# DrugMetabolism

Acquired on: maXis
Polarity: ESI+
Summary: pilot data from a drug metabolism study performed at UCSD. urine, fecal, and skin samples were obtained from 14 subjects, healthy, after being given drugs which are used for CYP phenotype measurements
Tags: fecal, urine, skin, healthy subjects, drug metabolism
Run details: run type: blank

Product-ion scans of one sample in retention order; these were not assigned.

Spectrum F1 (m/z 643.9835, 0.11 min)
* 231.0526:354
* 265.1339:667
* 280.9865:687
* 332.1432:417
* 337.8162:375
* 370.8440:375
* 384.7918:333
* 439.0352:583
* 464.7301:375
* 470.8189:417
* 538.7993:417
* 538.8361:500
* 540.7835:458
* 542.6958:417
* 584.9685:396
* 603.0198:396
* 618.9064:354
* 641.0031:1000

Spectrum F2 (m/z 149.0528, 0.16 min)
* 105.0276:124
* 128.0129:60
* 131.0785:54
* 131.9971:352
* 149.0542:1000

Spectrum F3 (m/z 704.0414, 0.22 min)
* 248.9536:43
* 250.9479:39
* 330.0462:45
* 340.8161:43
* 368.7737:38
* 370.0024:65
* 548.7861:48
* 549.0983:54
* 550.3054:30
* 552.8032:39
* 586.8895:38
* 619.9703:32
* 622.0210:43
* 644.0105:1000
* 644.0897:50
* 644.9163:45
* 645.0181:194
* 646.0241:81
* 646.9455:32
* 698.9851:32

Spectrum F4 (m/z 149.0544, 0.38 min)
* 102.9701:41
* 105.0290:217
* 130.9652:59
* 140.9751:45
* 149.0550:1000

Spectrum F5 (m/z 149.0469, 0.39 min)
* 96.9857:477
* 105.0282:1000
* 123.0754:637
* 130.0025:613
* 133.0116:637
* 133.9855:432

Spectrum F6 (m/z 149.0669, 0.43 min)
* 105.0285:1000

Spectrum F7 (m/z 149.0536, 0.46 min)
* 84.9514:119
* 149.0569:1000

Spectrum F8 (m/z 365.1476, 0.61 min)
* 149.0521:919
* 232.9290:730
* 235.0873:486
* 238.8896:621
* 243.0983:1000
* 323.8670:702
* 347.0204:621

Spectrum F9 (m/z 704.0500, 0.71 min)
* 80.9426:31
* 315.3869:41
* 337.1072:38
* 346.9510:37
* 436.4258:36
* 601.9917:33
* 607.9926:42
* 622.0309:40
* 643.9392:51
* 644.0057:1000
* 644.0912:47
* 644.2721:49
* 645.0189:189
* 646.0213:30
* 649.8784:40
* 665.9419:31
* 670.6965:30

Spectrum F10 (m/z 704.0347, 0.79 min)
* 291.0414:32
* 337.1124:47
* 339.1078:60
* 390.9149:37
* 403.2021:37
* 491.6837:34
* 500.9584:49
* 531.5816:32
* 550.8037:69
* 581.8175:51
* 584.9330:32
* 602.0033:34
* 624.8804:47
* 644.0087:1000
* 645.0052:133
* 645.0376:120
* 686.9360:43

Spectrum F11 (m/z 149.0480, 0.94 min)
* 105.0318:1000
* 106.0299:328
* 130.0835:500

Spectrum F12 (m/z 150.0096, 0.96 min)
* 105.0238:449
* 106.0301:536
* 129.0399:391
* 131.9996:363
* 133.0802:290
* 150.0117:1000

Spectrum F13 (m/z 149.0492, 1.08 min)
* 105.0254:1000
* 130.0016:530

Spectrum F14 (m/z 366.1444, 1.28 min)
* 164.9254:103
* 210.9252:138
* 243.1043:241
* 244.9050:89
* 314.8697:108
* 363.6752:103
* 366.1410:1000

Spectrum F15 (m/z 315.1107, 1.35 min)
* 105.0273:104
* 149.0557:1000
* 150.0600:248
* 173.1273:35
* 228.9129:35
* 240.9217:47
* 258.9049:31
* 280.2054:36
* 292.0823:50
* 313.1498:49

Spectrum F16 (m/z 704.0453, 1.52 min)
* 300.0211:41
* 390.8205:41
* 392.2110:40
* 433.0332:41
* 488.7411:41
* 617.3906:35
* 621.7112:37
* 644.0112:1000
* 645.0113:261

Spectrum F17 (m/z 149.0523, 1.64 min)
* 84.9528:362
* 98.9881:276
* 105.0282:1000
* 130.0011:345
* 131.9954:500

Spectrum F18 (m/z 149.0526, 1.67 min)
* 104.0045:59
* 105.0282:134
* 149.0566:1000

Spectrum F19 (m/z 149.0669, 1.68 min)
* 98.9984:187
* 105.0284:1000

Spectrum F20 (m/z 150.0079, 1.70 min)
* 88.0124:210
* 98.9959:420
* 104.9978:334
* 105.0227:457
* 132.0022:346
* 150.0101:1000

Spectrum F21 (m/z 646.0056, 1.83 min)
* 160.9895:31
* 337.1079:182
* 340.1827:42
* 489.8145:31
* 526.4653:35
* 528.8430:34
* 558.9354:30
* 565.7444:41
* 643.0502:30
* 644.0128:1000

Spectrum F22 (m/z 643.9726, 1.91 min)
* 181.0784:628
* 337.0980:558
* 391.0884:395
* 420.9822:651
* 424.2287:372
* 441.9748:419
* 479.9624:442
* 503.7740:419
* 509.0066:419
* 539.0490:442
* 553.7634:372
* 558.6541:535
* 588.2899:535
* 588.8110:744
* 602.0177:675
* 641.0046:1000
* 641.5193:535

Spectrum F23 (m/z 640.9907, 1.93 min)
* 216.9818:708
* 300.0674:390
* 325.2673:610
* 337.1049:463
* 396.8204:390
* 428.7710:585
* 440.2857:390
* 450.8876:585
* 464.8991:488
* 468.7967:659
* 483.9194:1000
* 489.7843:390
* 512.8392:537
* 514.2820:659
* 521.2869:585
* 534.2324:756
* 538.7091:415
* 546.0428:463
* 550.9269:537
* 554.8343:659
* 562.0278:683
* 574.8145:390
* 595.0195:390
* 622.0284:439
* 638.3340:537

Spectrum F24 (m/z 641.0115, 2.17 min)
* 245.9353:250
* 288.9602:514
* 346.8851:250
* 428.8179:292
* 432.8920:264
* 432.9178:417
* 470.7800:236
* 472.7836:333
* 478.7966:222
* 483.9139:403
* 487.3558:319
* 498.8711:292
* 502.9193:264
* 519.7896:319
* 523.7785:278
* 527.8965:292
* 530.9092:375
* 534.8690:431
* 544.7875:250
* 554.8008:403
* 584.9556:222
* 589.4243:250
* 598.7576:250
* 602.0213:1000
* 603.0204:736
* 622.0327:486

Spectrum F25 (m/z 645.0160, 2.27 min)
* 162.9974:375
* 304.9712:278
* 337.1081:986
* 367.1297:306
* 416.8254:236
* 445.9914:389
* 504.7808:306
* 504.8717:403
* 515.8567:236
* 540.7643:250
* 542.7841:347
* 543.0497:292
* 546.5630:306
* 556.9811:278
* 571.0946:306
* 573.2773:375
* 581.8547:306
* 601.8339:319
* 602.0236:278
* 636.2321:250
* 641.3800:430
* 645.0106:1000

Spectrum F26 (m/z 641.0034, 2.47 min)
* 316.8986:235
* 318.8589:167
* 388.8542:186
* 392.0883:274
* 409.9155:255
* 443.8727:186
* 461.8945:225
* 462.8654:206
* 469.8732:186
* 477.7860:225
* 478.7869:225
* 482.1762:167
* 482.9312:167
* 483.4470:431
* 483.6818:186
* 499.7723:167
* 512.9443:196
* 524.8058:186
* 555.9847:216
* 559.8366:196
* 580.9145:177
* 611.7996:363
* 640.9956:1000

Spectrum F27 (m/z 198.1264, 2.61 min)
* 85.0613:79
* 91.0487:377
* 100.9587:103
* 108.0181:45
* 108.0757:71
* 138.0649:77
* 158.9575:79
* 174.9315:45
* 174.9556:45
* 181.1052:87
* 182.1051:74
* 192.9867:45
* 198.1245:1000

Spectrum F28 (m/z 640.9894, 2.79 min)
* 165.9443:667
* 193.0017:462
* 329.1366:513
* 337.1074:1000
* 460.1372:436
* 477.4370:692
* 483.0726:616
* 501.3175:564
* 511.4083:590
* 520.7042:513
* 520.9114:513
* 522.8057:410
* 541.3438:487
* 562.0356:718
* 578.8519:436
* 582.0038:897
* 601.9812:564
* 602.0258:744
* 632.4779:410

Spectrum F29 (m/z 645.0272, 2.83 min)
* 213.0171:595
* 300.8296:676
* 337.0933:702
* 389.8734:460
* 466.0376:757
* 493.0182:486
* 498.8486:432
* 545.7529:568
* 559.8818:432
* 565.7864:432
* 623.0316:702
* 632.1216:513
* 638.8596:1000

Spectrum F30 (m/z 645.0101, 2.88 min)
* 154.9633:183
* 233.1479:215
* 337.0999:516
* 357.0490:183
* 362.8979:269
* 372.8391:247
* 402.8905:419
* 450.8551:172
* 456.8463:269
* 460.8904:215
* 465.9088:269
* 476.8337:194
* 477.9183:279
* 480.9998:194
* 483.8509:269
* 521.4470:279
* 531.9182:247
* 581.7381:172
* 603.0574:172
* 611.9205:194
* 645.0063:1000

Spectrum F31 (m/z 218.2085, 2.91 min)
* 88.0713:84
* 105.0292:192
* 130.9995:61
* 137.0554:123
* 148.9634:56
* 152.9949:86
* 157.0835:45
* 160.9848:53
* 167.0378:67
* 179.0038:120
* 195.0458:81
* 196.0537:78
* 197.9616:53
* 200.2018:59
* 212.9592:75
* 218.2096:1000

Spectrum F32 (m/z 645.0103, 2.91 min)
* 83.0153:231
* 185.0441:269
* 365.1418:359
* 416.8183:500
* 450.8680:359
* 460.3352:256
* 474.9553:205
* 484.9146:308
* 496.9558:269
* 497.1718:295
* 512.8528:372
* 513.3643:308
* 523.8278:244
* 529.1600:282
* 549.0290:244
* 554.9881:231
* 555.7324:231
* 564.3594:231
* 565.0746:308
* 572.9144:231
* 574.7411:320
* 598.9508:218
* 602.9171:269
* 603.0330:244
* 604.0246:218
* 606.9271:218
* 622.0175:410
* 645.0149:1000

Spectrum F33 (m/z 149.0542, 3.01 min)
* 105.0260:53
* 135.0265:125
* 137.0316:125
* 149.0546:1000

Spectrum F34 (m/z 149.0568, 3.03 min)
* 88.0074:70
* 98.9687:76
* 105.0276:152
* 136.0461:85
* 149.0551:1000

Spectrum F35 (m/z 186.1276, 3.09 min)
* 93.0275:45
* 103.0527:62
* 127.0903:220
* 128.9482:62
* 133.9739:70
* 145.0598:65
* 145.0986:237
* 145.9893:48
* 146.0987:65
* 146.9884:65
* 154.9899:68
* 159.9562:82
* 163.0041:93
* 163.1125:1000
* 163.9622:87
* 164.1167:135
* 176.0656:104
* 181.1222:363
* 181.9427:51
* 182.1361:93
* 186.1279:293

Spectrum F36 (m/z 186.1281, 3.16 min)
* 76.9997:203
* 79.0132:84
* 84.9511:55
* 105.0308:100
* 115.9570:45
* 127.0909:198
* 132.9591:45
* 143.9587:50
* 143.9916:53
* 145.0908:69
* 146.1031:103
* 154.0554:61
* 154.9608:61
* 158.9396:74
* 163.1125:1000
* 164.1081:58
* 165.1059:61
* 168.9256:63
* 181.0061:61
* 181.1243:95
* 181.9494:50
* 182.1297:106
* 186.1247:203

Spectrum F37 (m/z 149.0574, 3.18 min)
* 89.0530:69
* 105.0268:86
* 107.0560:86
* 131.9928:82
* 149.0555:1000

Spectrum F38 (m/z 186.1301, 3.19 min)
* 75.0240:219
* 79.0161:47
* 86.0185:55
* 89.0357:70
* 127.0910:135
* 141.9530:55
* 144.9596:50
* 144.9888:77
* 145.0991:202
* 147.1230:87
* 162.9956:62
* 163.1120:1000
* 163.9357:82
* 164.1181:45
* 165.1067:67
* 169.0860:50
* 181.0081:45
* 181.1224:209
* 181.1463:57
* 186.1296:264

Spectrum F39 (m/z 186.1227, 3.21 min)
* 76.0238:40
* 79.0170:45
* 83.0335:65
* 89.0195:60
* 103.0548:47
* 105.0287:72
* 116.9662:56
* 121.0644:69
* 125.9850:67
* 127.0922:83
* 128.9595:67
* 134.9586:38
* 145.1005:443
* 153.0378:49
* 159.9689:87
* 161.1004:72
* 163.0308:45
* 163.1108:1000
* 164.0896:38
* 164.1156:179
* 174.9722:49
* 181.0213:51
* 181.1213:338
* 182.1276:125
* 186.1249:327

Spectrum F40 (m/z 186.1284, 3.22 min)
* 75.0206:51
* 79.0147:84
* 89.0364:66
* 93.0315:39
* 127.0922:103
* 144.9880:62
* 145.1045:130
* 146.9451:30
* 147.0785:61
* 161.9661:47
* 163.1131:1000
* 163.8427:30
* 164.1173:202
* 164.9397:40
* 166.0423:35
* 169.0739:32
* 171.0583:59
* 171.9930:44
* 181.1232:204
* 186.1246:168

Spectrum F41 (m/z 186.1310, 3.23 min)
* 75.0168:117
* 76.9977:51
* 79.0186:60
* 99.0580:49
* 107.0492:56
* 123.0753:32
* 125.9810:73
* 127.0982:53
* 135.0003:55
* 143.9531:77
* 145.1010:281
* 146.1014:41
* 162.9997:79
* 163.1117:1000
* 164.0043:34
* 164.1112:113
* 169.0137:43
* 174.8263:55
* 181.1222:309
* 183.0448:41
* 186.1293:254

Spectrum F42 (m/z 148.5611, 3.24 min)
* 105.0334:1000

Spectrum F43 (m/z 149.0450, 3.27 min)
* 105.0279:1000
* 117.0023:763
* 130.0070:447
* 145.9958:526

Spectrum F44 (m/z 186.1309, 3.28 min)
* 107.0500:65
* 127.0879:210
* 144.9879:61
* 145.1008:102
* 149.9506:41
* 162.0515:56
* 163.0007:82
* 163.0784:43
* 163.1122:1000
* 167.1051:47
* 170.9586:35
* 181.1198:261
* 186.1332:203

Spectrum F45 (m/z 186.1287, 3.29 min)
* 75.0197:135
* 76.9966:77
* 79.0152:60
* 93.0315:47
* 99.0589:49
* 107.0516:159
* 127.0893:102
* 136.9534:47
* 142.9621:82
* 144.9472:82
* 144.9862:104
* 145.0996:214
* 146.1028:88
* 161.9659:52
* 163.0001:58
* 163.1116:1000
* 164.1047:132
* 181.1277:225
* 186.1281:225

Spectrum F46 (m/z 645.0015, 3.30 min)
* 150.0646:468
* 244.9849:447
* 248.9144:383
* 333.9982:404
* 348.8922:447
* 373.8885:340
* 400.9501:425
* 414.1072:425
* 439.0372:468
* 493.4001:447
* 494.0255:404
* 515.8743:596
* 527.1933:532
* 530.0037:574
* 563.1498:489
* 572.0046:404
* 576.0726:362
* 581.5449:681
* 583.0445:511
* 586.9673:383
* 588.9419:511
* 603.0012:383
* 615.2808:553
* 622.0247:1000
* 629.0662:447
* 643.3973:447

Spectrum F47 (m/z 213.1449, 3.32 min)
* 105.0328:103
* 125.9821:43
* 149.0571:47
* 149.9390:56
* 167.0070:60
* 170.9450:60
* 170.9853:62
* 172.9399:56
* 173.0086:39
* 183.1018:52
* 195.1210:45
* 213.1437:1000

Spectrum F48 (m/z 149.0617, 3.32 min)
* 131.9302:1000
* 138.0402:900

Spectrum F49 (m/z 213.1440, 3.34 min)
* 84.9533:97
* 105.0290:100
* 132.9521:93
* 136.1132:65
* 149.9352:75
* 153.0886:103
* 170.9420:84
* 188.1033:78
* 213.1446:1000

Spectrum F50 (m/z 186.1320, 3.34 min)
* 75.0238:79
* 76.9994:111
* 84.9560:59
* 93.0307:102
* 94.0332:41
* 99.0539:68
* 107.0852:73
* 122.0594:36
* 125.9638:73
* 127.0909:143
* 135.9408:61
* 139.0664:59
* 144.9874:166
* 145.1057:54
* 163.0046:88
* 163.0420:54
* 163.1113:1000
* 164.1092:59
* 164.1223:70
* 165.1097:45
* 181.0117:79
* 181.1239:374
* 181.9461:57

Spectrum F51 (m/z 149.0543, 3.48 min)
* 105.0312:112
* 149.0562:1000
